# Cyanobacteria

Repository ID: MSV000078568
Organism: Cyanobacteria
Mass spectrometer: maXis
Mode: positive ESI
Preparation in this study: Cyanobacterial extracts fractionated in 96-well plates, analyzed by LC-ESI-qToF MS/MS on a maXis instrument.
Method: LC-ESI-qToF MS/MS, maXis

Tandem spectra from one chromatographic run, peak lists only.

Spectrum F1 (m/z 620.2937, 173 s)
strong (>30%): 620.2982 604.2807 603.2869 602.2836
medium (5-30%): 618.3123 605.2827 601.2941 601.2766 600.2965 534.2775 325.1349 280.1082 266.0891 244.1323 230.1184 210.0293 184.0964 174.1116

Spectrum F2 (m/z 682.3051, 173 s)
strong (>30%): 682.3066 662.3228
medium (5-30%): 680.3419 680.2848 679.3400 678.3460 664.3163 664.2779 600.2520 599.2535 597.2568 579.2399 453.2378 409.2037 351.1494 298.2003 280.1069 116.0688

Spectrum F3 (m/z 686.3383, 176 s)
strong (>30%): 686.3390 684.2994 683.3066 668.3266
medium (5-30%): 682.3099 672.3292 671.3309 670.3328 669.3359 668.2526 666.2623 599.2523 597.2422 581.2397 543.2681 313.1705 209.0647 110.0590

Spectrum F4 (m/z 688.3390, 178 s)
strong (>30%): 688.3383 686.3391 672.3270
medium (5-30%): 674.3290 673.3271 670.3292 669.3337 668.3324 668.2547 599.2590 439.1967 324.1316 313.1760 306.1226 280.1485 244.1687 184.0943 116.0702

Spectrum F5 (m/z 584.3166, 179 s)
strong (>30%): 584.3171 566.3098 552.2940 548.2952 383.2194
medium (5-30%): 582.3395 568.3090 534.2808 298.1999 277.1666 276.1580 269.1455 262.1407 230.1216 208.0980 189.0596 184.0942 176.0684

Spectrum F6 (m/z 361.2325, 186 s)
strong (>30%): 361.2337
medium (5-30%): 359.2181 334.1258
weak (<5%): 359.1838 343.1424 331.1563 329.1895 288.0959 283.0848 279.2206 261.1560 259.1306 218.1036 216.1125 202.0996 165.0728 141.0132 117.0688

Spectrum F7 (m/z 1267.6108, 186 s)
strong (>30%): 634.3132 632.3143 618.2963 616.2980
medium (5-30%): 658.2839 656.2859 646.3041 637.3055 636.3036 635.3179 633.3171 630.3000 628.2989 620.3149 619.3010 617.3035 584.2724 548.2932

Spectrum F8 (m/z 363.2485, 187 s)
strong (>30%): 363.2502 361.2342
weak (<5%): 360.2211 343.1326

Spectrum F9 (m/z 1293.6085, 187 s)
strong (>30%): 648.3088 646.3095 630.3021 629.3030 628.2983
medium (5-30%): 668.2912 658.2903 656.2899 650.3190 649.3053 647.3116 636.3096 635.3110 634.3180 632.3014 631.3007 596.2709 560.2927

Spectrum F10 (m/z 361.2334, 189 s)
strong (>30%): 361.2347
medium (5-30%): 359.2193
weak (<5%): 341.1140 331.1624 285.1221 283.1822 263.1186 248.1147 247.1359 243.1094 214.9908 197.1315 194.1059 176.1081 157.0994 155.0854 127.0041 108.1274

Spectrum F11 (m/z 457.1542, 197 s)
strong (>30%): 457.1535 455.2610 377.2300
medium (5-30%): 440.1599 378.2303 360.2259 359.2219 327.0846 290.1855 275.1639 261.1647 245.1504 222.1223 193.0819 192.1095 191.1042 167.0685 133.0980

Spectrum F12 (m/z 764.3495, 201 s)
strong (>30%): 764.3486
medium (5-30%): 748.3604 746.3391 714.3173 621.2986 517.2079 452.1844 437.2245 431.2323 416.1620 384.1340 313.1204 217.1308 201.1284 200.1314 188.0696 170.1187 116.0707

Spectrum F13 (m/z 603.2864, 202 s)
strong (>30%): 603.2875
medium (5-30%): 585.2828 545.3456 541.2534 519.2361 518.2314 500.2229 474.2151 456.1910 438.2164 434.1744 417.1816 377.0843 372.1764 366.2040 353.1119 339.1979 321.1433

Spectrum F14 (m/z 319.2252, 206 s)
strong (>30%): 240.9872 162.9730
medium (5-30%): 319.2270 317.2021 301.2136 283.2006 242.9818 241.9913 231.1849 187.1445 180.9827 159.1112 149.9439 147.1164 145.0972 137.0942 131.0848 109.1012

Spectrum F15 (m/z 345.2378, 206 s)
strong (>30%): 345.2368
medium (5-30%): 343.2244 343.1762 312.2546 309.1361 291.1713 285.0963 281.0700 268.0643 263.1281 238.0403 204.0934 175.1086 163.1124 156.1006 149.1341 135.1207 97.0314

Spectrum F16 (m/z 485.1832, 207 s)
strong (>30%): 405.2606 403.2452
medium (5-30%): 485.1842 483.2024 482.1819 428.0493 407.2634 407.2062 406.2666 346.8645 223.0990 221.0853 173.0970 167.0913 152.9908 151.1211 133.0995 107.0828

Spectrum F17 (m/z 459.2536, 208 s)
strong (>30%): 459.2532 377.2311
medium (5-30%): 457.2413 411.1758 410.1707 375.2072 364.1278 359.0613 343.2232 343.1624 301.2132 290.1467 277.1341 257.0398 254.1191 245.0552 203.1535 137.0959

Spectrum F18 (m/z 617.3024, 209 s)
strong (>30%): 617.3033
medium (5-30%): 602.2844 600.2933 599.2963 573.2787 532.2488 514.2380 470.2118 452.2353 448.1935 386.1937
weak (<5%): 597.2430 449.2002 404.1609 321.1419 238.1066 237.0835 229.0176

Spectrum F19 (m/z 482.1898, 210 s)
strong (>30%): 482.1895 403.2355
medium (5-30%): 480.2598 446.7151 445.1498 444.1614 407.2068 405.2576 359.2376 343.1851 278.1509 248.9649 245.1611 175.1322 135.0837 132.0910 131.0853 76.8784

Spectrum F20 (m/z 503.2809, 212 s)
strong (>30%): 503.2816 501.1803 421.2538
medium (5-30%): 419.2337 388.1973 387.1989 387.0904 385.0955 345.2042 330.1607 329.1555 305.1752 289.1754 255.1545 221.1169 215.1395 197.1136 193.0801

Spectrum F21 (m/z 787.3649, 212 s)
strong (>30%): 787.3670
medium (5-30%): 770.3535 769.3565 743.3381 475.1988 457.2127 417.2238 371.1740 357.1396 351.1263 302.0807 229.0973 200.1283 145.0746
weak (<5%): 305.2087 302.1510 239.1316 193.1282

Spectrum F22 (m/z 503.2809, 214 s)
strong (>30%): 503.2783 501.1775 421.2497
medium (5-30%): 486.2113 423.2636 422.2512 419.2384 387.1985 385.0990 329.1588 317.1727 305.1656 291.1442 289.1741 288.1619 261.1465 161.0980 157.0943

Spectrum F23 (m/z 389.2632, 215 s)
strong (>30%): 389.2653
medium (5-30%): 387.2561 387.1827 373.1993 372.1983 355.1868 349.7171 343.2321 343.1880 318.2015 275.1278 273.1505 273.1047 230.9572 182.0927 175.1059 171.0843 149.0254

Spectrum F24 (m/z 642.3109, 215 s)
strong (>30%): 628.2995
medium (5-30%): 629.2935 626.2899 622.3253 602.2859 560.2991 299.1645 280.1109 276.1576 244.1273 224.0460 218.1538 199.1116 188.0681 174.1127 140.0672 124.0400 116.0703

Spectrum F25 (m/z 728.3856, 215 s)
strong (>30%): 728.3817 345.2418
medium (5-30%): 726.3299 724.2709 712.3194 708.2779 512.7218 407.2106 405.2470 403.2433 401.2426 388.1983 361.2007 343.1946 229.1953 192.1366 184.0948 173.0919

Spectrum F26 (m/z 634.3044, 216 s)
strong (>30%): 617.2997 616.2979 614.2831 582.2576
medium (5-30%): 634.3076 632.3025 619.2994 618.2966 615.2863 585.2611 584.2547 583.2589 549.2931 280.1084 244.1317 230.1525 224.0466 184.0963

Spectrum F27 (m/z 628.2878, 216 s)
strong (>30%): 628.2830 626.3256 614.2830 608.3436 582.2576
medium (5-30%): 626.2457 607.3444 583.2576 579.3240 576.3312 575.3116 574.3144 544.2354 543.2237 498.2208 310.1153 286.1268 230.1477

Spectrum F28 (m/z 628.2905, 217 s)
strong (>30%): 628.2833 626.3268 614.2855 582.2576
medium (5-30%): 625.3741 615.2838 611.2909 609.3527 608.3494 607.3364 598.2507 583.2603 575.3069 292.1102 266.1350 232.1776 230.1626 187.1148

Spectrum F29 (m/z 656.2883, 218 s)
strong (>30%): 656.2825 642.3091
medium (5-30%): 654.2774 653.2788 641.2981 636.3583 625.2593 624.2712 605.3366 604.3331 347.0685 345.2434 339.1943 325.1291 280.1093 244.1307 224.0457 116.0701

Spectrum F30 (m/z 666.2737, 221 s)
strong (>30%): 666.2716 582.2254 581.2241 345.2397
medium (5-30%): 664.3046 663.3224 646.2969 644.3066 628.2512 583.2202 581.2679 480.1821 380.1252 346.2446 339.1392 280.1093 230.1490 116.0692

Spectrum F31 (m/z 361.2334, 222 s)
strong (>30%): 361.2348 329.2074
medium (5-30%): 359.2173 343.2226 330.2107 328.2027 303.1907 209.1129 192.1113 191.1060
weak (<5%): 345.2407 344.2357 327.2441 299.1988 274.1943 271.1706 261.1451 141.0517

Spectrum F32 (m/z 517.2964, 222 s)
strong (>30%): 517.2982 343.1661
medium (5-30%): 515.7544 515.1469 514.1827 498.2518 458.2977 437.1914 403.1975 360.2077 357.1435 356.1926 350.1227 324.1540 315.0957 251.0796 197.1151 175.1401

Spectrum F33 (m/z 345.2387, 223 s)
strong (>30%): 345.2399
medium (5-30%): 343.2236
weak (<5%): 328.2661 305.1508 304.2501 301.2131 299.1936 299.0998 283.1386 279.1012 267.1064 266.9578 257.1069 213.1186 188.9419 161.1284 155.0827 148.0807

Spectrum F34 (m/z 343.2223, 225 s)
strong (>30%): 343.2237
medium (5-30%): 341.2033 312.9940 281.0963 275.1687 267.1303 264.2077 255.1832 227.1785 225.1042 222.0007 212.1175 206.0287 197.2350 181.1217 180.0653 145.1050 116.1106

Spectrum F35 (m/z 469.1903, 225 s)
strong (>30%): 389.2655
medium (5-30%): 469.1908 391.2387 390.2676 208.0438
weak (<5%): 388.6967 323.1410 309.1435 267.0750 251.0577 246.1688 215.0346 206.0505 205.1356 193.0870 142.0670 123.0433 105.0783

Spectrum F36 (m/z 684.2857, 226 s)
strong (>30%): 684.2845
medium (5-30%): 666.2697 664.2752 638.2730 602.2328 601.2317 600.2404 599.2330 583.2197 582.2427 581.2227 557.2006 555.2108 537.2257 489.1960 403.2378 357.2014 345.2381

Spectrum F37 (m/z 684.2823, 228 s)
strong (>30%): 684.2839 599.2287
medium (5-30%): 682.2719 602.2319 601.2311 600.2392 583.2201 582.2294 581.2218 563.2627 537.2269 361.2281 345.2396 261.1474
weak (<5%): 498.1692 482.1726 343.2195 116.0698

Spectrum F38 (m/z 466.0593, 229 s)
strong (>30%): 466.0645 456.5270 445.2484 434.0790 432.0799 431.0919 430.0863 390.2666 389.2621 344.2195 315.0780 208.0450 206.0478 177.0142 149.0971 141.0452 129.0690 115.0322

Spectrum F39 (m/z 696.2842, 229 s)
strong (>30%): 696.2805
medium (5-30%): 694.3226 676.2993 668.2920 642.2876 599.2271 519.7574 450.0486 393.1585 384.1467 377.2254 371.2484 361.2317 347.2390 345.2338 321.1459 261.1465 210.1250

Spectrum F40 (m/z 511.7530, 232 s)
strong (>30%): 511.7538
medium (5-30%): 504.2401 503.2537 437.2038 433.2181 411.1123 396.1435 361.2054 351.1305 350.2319 342.7346 342.2271 342.1276 255.0686 227.0671 223.1496 181.1060 172.0604

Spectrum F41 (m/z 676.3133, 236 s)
strong (>30%): 659.3011 658.2969 657.2945 656.2943 627.2822 626.2701 625.2701 624.2657 244.1314 156.1011
medium (5-30%): 676.3200 660.3057 443.1784 441.1758 282.1056 280.1094 224.0442 116.0705

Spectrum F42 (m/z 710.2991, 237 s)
strong (>30%): 710.3010
medium (5-30%): 692.2866 666.2780 651.2646 554.2272 413.1462
weak (<5%): 708.3134 693.2883 672.3098 670.3129 654.2382 613.2895 608.2754 399.1865 394.1384 329.0923 295.1218 249.0856

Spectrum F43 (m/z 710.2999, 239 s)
strong (>30%): 710.3014
medium (5-30%): 692.2894 667.2856 666.2732 595.2361 554.2304 345.2350
weak (<5%): 708.3209 695.2852 694.2888 690.3154 656.2366 651.2658 638.2387 613.2478 533.2449 321.1399 249.0801

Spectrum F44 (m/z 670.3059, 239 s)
strong (>30%): 670.3071 638.2838 628.2982 345.2386
medium (5-30%): 668.2901 656.2954 641.2778 640.2852 639.2893 630.2962 629.2996 624.2727 455.1920 280.1087 244.1336 224.0481 142.0484 116.0698

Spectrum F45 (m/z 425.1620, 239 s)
strong (>30%): 345.2394
medium (5-30%): 425.1634 423.2556 365.8538 359.1678 346.2416 344.2245 343.2213 313.0500 304.2190 229.1952 221.1149 197.0895 173.1324 173.0971 140.1567 127.1476 105.0680

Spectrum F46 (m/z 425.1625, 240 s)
strong (>30%): 345.2386
medium (5-30%): 425.1616 346.2434 344.2337 343.2245 343.1927 277.1164
weak (<5%): 405.1100 360.1724 293.0966 259.0956 257.1484 245.8347 225.9828 180.0785 167.0630 165.1266 95.0840

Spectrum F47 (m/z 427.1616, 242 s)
strong (>30%): 345.2395
medium (5-30%): 427.1617 425.1623 346.2409 343.2238
weak (<5%): 347.2437 344.2273

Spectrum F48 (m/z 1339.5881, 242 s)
strong (>30%): 682.2863 680.2906
medium (5-30%): 694.2676 684.2739 683.2815 681.2917 658.3070 608.2749
weak (<5%): 1339.5682 685.2671 659.3002 640.2935

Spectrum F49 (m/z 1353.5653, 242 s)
strong (>30%): 696.2686 695.2724 694.2698
medium (5-30%): 697.2708 682.2786 680.2941 652.2842 651.2844 650.2828
weak (<5%): 684.2762 658.3075 653.2803 345.2406

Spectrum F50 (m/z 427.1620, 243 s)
strong (>30%): 346.2429 345.2395
medium (5-30%): 427.1617 425.1633 347.2458 344.2253 343.2241
weak (<5%): 425.2209 390.1773 390.1482 386.6512 337.1304 327.2306 313.2087 309.7000 199.1541 129.0713 95.0869

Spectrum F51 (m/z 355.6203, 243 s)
strong (>30%): 353.2552 348.1372 339.2274 319.1039 303.2374 294.1676 255.1133 240.9974 227.0972 224.1497 198.8891 181.1055 159.1163 156.0312 139.0727 135.1139 119.0323 49.9255

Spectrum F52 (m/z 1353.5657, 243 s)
strong (>30%): 696.2671 695.2722 694.2701
medium (5-30%): 698.2760 697.2782 682.2756 651.2831 650.2808
weak (<5%): 700.2922 685.3129 680.3043 660.3103 658.3099 611.2969

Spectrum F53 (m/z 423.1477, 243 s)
strong (>30%): 345.2372 343.2241
medium (5-30%): 423.1475 404.6936 402.1474 385.1344 357.1512 346.2942 346.2399 344.2230 343.2677 342.6964 335.7287 319.1466 245.1239 177.0364 173.1303 149.1312

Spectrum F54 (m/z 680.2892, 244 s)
strong (>30%): 680.2914
medium (5-30%): 638.2817 553.2261 345.2385 339.1534 325.1353
weak (<5%): 644.3148 640.2863 583.2482 555.2188 554.2328 521.2178 422.1999 340.1523 321.1362 307.1241 295.1267 249.0826

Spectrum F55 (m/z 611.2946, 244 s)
strong (>30%): 611.2969 392.1864
medium (5-30%): 609.2932 595.3268 594.3381 590.3616 565.3097 562.3169 535.6945 527.7966 439.2096 430.7094 393.1872 390.9835 313.1805 293.1035 195.1137 141.0795

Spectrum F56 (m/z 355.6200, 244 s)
strong (>30%): 335.1418 317.1233 305.1290 284.2213 282.1951 277.1786 274.9112 241.2013 239.1718 219.0951 216.9063 196.8913 191.1862 171.1155 157.0998 151.0769 141.0653 119.0866

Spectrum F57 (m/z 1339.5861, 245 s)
strong (>30%): 683.2833 682.2771 681.2961 680.2928
medium (5-30%): 685.2675 684.2748 658.3200 638.2786
weak (<5%): 1339.5909 1293.1926 719.5068 684.4037 681.8590 675.0177 640.4214 639.2875 365.2641

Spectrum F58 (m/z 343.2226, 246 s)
strong (>30%): 343.2234
weak (<5%): 341.2090 292.0958 285.2354 260.0607 245.0739 237.1386 231.8906 231.8027 195.1136 191.1119 178.1741 172.1140 167.1441 165.0933 157.9136 154.8797 99.0611

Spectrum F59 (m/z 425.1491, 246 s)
strong (>30%): 344.2251 343.2234
medium (5-30%): 425.1497 423.1478 385.1225 364.2568 350.1190 349.2296 346.2337 345.2418 329.1307 325.2227 323.1873 245.0459 209.0907 205.1611 198.1246 135.1138

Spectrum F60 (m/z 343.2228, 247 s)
strong (>30%): 343.2244
weak (<5%): 323.2303 315.1876 307.7243 307.2253 290.1942 269.1963 267.0749 253.0829 233.0467 199.1512 195.1183 179.0944 172.1218 170.0083 127.1027 121.1039 117.0646
